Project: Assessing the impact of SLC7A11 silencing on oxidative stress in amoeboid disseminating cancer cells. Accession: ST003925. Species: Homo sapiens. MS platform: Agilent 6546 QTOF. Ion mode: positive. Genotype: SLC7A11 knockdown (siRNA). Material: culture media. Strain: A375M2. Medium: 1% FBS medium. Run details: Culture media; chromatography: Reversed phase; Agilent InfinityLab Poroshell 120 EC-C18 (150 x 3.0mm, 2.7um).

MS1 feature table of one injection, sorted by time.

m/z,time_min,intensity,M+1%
218.045,11.27,1.1e4,-
1053.065,11.27,1.1e4,-
273.051,11.27,1.0e4,-
139.085,11.27,9.9e3,-
329.059,11.27,9.7e3,-
919.124,11.27,9.7e3,-
234.109,11.27,9.6e3,-
912.653,11.27,9.2e3,84
1053.137,11.27,9.1e3,-
1052.832,11.27,9.1e3,-
978.060,11.27,8.6e3,-
143.062,11.27,8.5e3,-
311.157,11.27,7.9e3,-
977.632,11.27,7.6e3,128
1052.761,11.27,7.6e3,-
912.586,11.27,7.5e3,94
257.125,11.27,7.1e3,-
1051.275,11.27,6.2e3,-
115.020,11.27,5.8e3,-
269.093,11.27,5.7e3,-
705.216,11.29,3.0e4,40
661.226,11.29,2.6e4,35
220.040,11.29,2.6e4,-
257.086,11.29,2.5e4,-
112.020,11.29,2.3e4,-
743.164,11.29,1.7e4,36
203.079,11.29,1.7e4,-
162.089,11.29,1.6e4,-
391.066,11.29,1.6e4,-
307.107,11.29,1.6e4,-
176.068,11.29,1.5e4,-
229.130,11.29,1.3e4,-
1052.911,11.29,1.1e4,-
977.920,11.29,9.8e3,-
216.060,11.29,9.7e3,-
137.040,11.29,9.6e3,-
977.771,11.29,9.6e3,-
213.097,11.29,9.6e3,-
230.137,11.29,9.4e3,-
176.092,11.29,8.9e3,-
699.174,11.29,8.6e3,-
913.059,11.29,8.6e3,-
977.849,11.29,8.5e3,-
1053.299,11.29,8.0e3,-
977.699,11.29,7.7e3,118
1052.989,11.29,7.5e3,-
749.179,11.29,7.5e3,-
855.738,11.29,7.2e3,-
1054.915,11.29,7.2e3,-
289.097,11.29,7.1e3,-
113.106,11.29,6.8e3,-
1095.265,11.29,6.6e3,-
1057.290,11.29,6.2e3,-
979.493,11.29,5.9e3,-
202.029,11.31,1.6e4,-
192.045,11.31,1.2e4,-
977.993,11.31,1.2e4,-
385.215,11.31,1.0e4,-
142.030,11.31,9.7e3,-
1053.219,11.31,8.1e3,-
979.273,11.31,7.7e3,-
185.068,11.31,7.6e3,-
172.040,11.31,7.4e3,-
1140.575,11.31,5.7e3,-
1244.447,11.31,5.7e3,-
103.053,11.32,1.3e4,-
921.066,11.32,9.7e3,-
1062.681,11.32,9.4e3,-
986.718,11.32,7.5e3,-
1053.374,11.32,7.3e3,-
979.842,11.32,6.4e3,-
856.060,11.32,6.1e3,-
130.063,11.34,4.1e4,-
115.053,11.34,4.0e4,-
117.056,11.34,3.7e4,-
170.058,11.34,2.9e4,-
142.063,11.34,2.4e4,-
199.069,11.34,1.5e4,-
352.122,11.56,3.9e4,22
130.063,11.56,3.5e4,-
132.079,11.56,3.0e4,-
103.053,11.56,2.9e4,-
146.058,11.56,2.6e4,-
158.082,11.56,2.5e4,-
146.094,11.56,2.0e4,-
144.079,11.56,2.0e4,-
117.056,11.56,1.4e4,-
107.048,11.56,1.2e4,-
143.071,11.56,9.8e3,-
313.111,11.56,9.6e3,-
263.136,11.56,9.1e3,-
170.058,11.56,8.8e3,-
115.052,11.56,8.5e3,-
192.099,11.56,8.1e3,-
126.053,11.57,1.8e4,-
104.048,11.57,1.6e4,-
129.068,11.57,9.5e3,-
172.074,11.57,7.3e3,-
199.069,11.57,6.2e3,-
243.084,11.72,1.5e4,-
791.677,11.76,6.7e3,-
791.574,11.77,6.3e3,-
211.141,11.79,1.0e4,-
791.627,11.79,6.4e3,-
1510.748,11.92,6.3e3,-
196.904,11.94,9.5e3,-
214.915,11.96,7.9e3,-
158.958,11.96,7.0e3,-
129.068,12.04,4.1e4,-
117.055,12.04,4.0e4,-
172.073,12.04,3.5e4,-
217.130,12.04,2.2e4,-
203.115,12.04,2.2e4,-
105.043,12.04,2.1e4,-
263.135,12.04,2.0e4,-
619.198,12.04,1.9e4,-
192.098,12.04,1.7e4,-
505.037,12.04,1.5e4,-
131.047,12.04,1.5e4,-
144.078,12.04,1.4e4,-
937.316,12.04,1.4e4,-
909.319,12.04,1.4e4,-
102.044,12.04,1.4e4,-
105.068,12.04,1.0e4,-
329.078,12.04,7.1e3,-
107.047,12.06,2.9e4,-
130.070,12.06,1.2e4,-
603.224,12.06,9.0e3,-
211.140,12.17,7.2e3,-
158.958,12.17,6.5e3,-
331.204,12.19,6.4e3,-
700.164,12.24,9.2e3,-
399.193,12.34,7.1e3,-
274.087,12.44,6.6e3,-
657.224,12.51,1.4e4,36
385.140,12.86,4.1e4,20
1222.759,12.87,1.7e4,-
1425.362,12.87,1.4e4,192
1425.559,12.87,1.3e4,65
1455.368,12.87,7.2e3,-
1247.753,12.87,6.9e3,-
1072.910,12.87,6.6e3,-
1430.206,12.87,6.2e3,-
1069.288,12.89,2.7e4,148
1221.885,12.89,2.5e4,77
1221.901,12.89,2.3e4,81
1070.031,12.89,2.2e4,-
950.694,12.89,2.1e4,-
950.806,12.89,1.9e4,-
1425.534,12.89,1.9e4,116
951.028,12.89,1.7e4,-
1221.740,12.89,1.6e4,-
1225.460,12.89,1.5e4,-
1225.607,12.89,1.4e4,-
1225.329,12.89,1.2e4,-
950.586,12.89,1.1e4,192
1069.154,12.89,1.1e4,-
1225.170,12.89,1.1e4,-
1425.382,12.89,1.1e4,171
1074.522,12.89,1.0e4,-
1072.153,12.89,1.0e4,83
1247.314,12.89,9.9e3,-
1247.451,12.89,9.3e3,-
1225.748,12.89,9.2e3,-
1227.749,12.89,9.1e3,-
1072.268,12.89,8.9e3,-
1429.857,12.89,8.7e3,-
1070.173,12.89,8.7e3,-
1222.221,12.89,8.6e3,-
1225.029,12.89,8.3e3,-
1227.893,12.89,8.3e3,-
1072.283,12.89,8.1e3,-
1227.459,12.89,8.0e3,93
1426.528,12.89,7.8e3,-
1433.545,12.89,7.7e3,-
1227.727,12.89,7.6e3,-
1247.470,12.89,7.6e3,-
953.355,12.89,7.4e3,-
1228.034,12.89,7.4e3,-
1074.406,12.89,7.3e3,-
1228.018,12.89,7.3e3,-
1074.143,12.89,7.2e3,109
1227.309,12.89,7.2e3,-
1247.602,12.89,6.7e3,-
1252.731,12.89,6.3e3,-
1250.604,12.89,6.2e3,-
1069.532,12.91,4.1e4,-
1069.406,12.91,3.5e4,93
1222.607,12.91,3.4e4,-
1222.747,12.91,2.5e4,-
1425.871,12.91,2.4e4,-
1069.274,12.91,2.1e4,194
1426.204,12.91,1.8e4,-
1070.158,12.91,1.7e4,-
1429.524,12.91,1.5e4,-
951.139,12.91,1.4e4,-
1225.308,12.91,1.3e4,-
1429.200,12.91,1.2e4,99
1072.396,12.91,1.2e4,-
1072.527,12.91,9.5e3,-
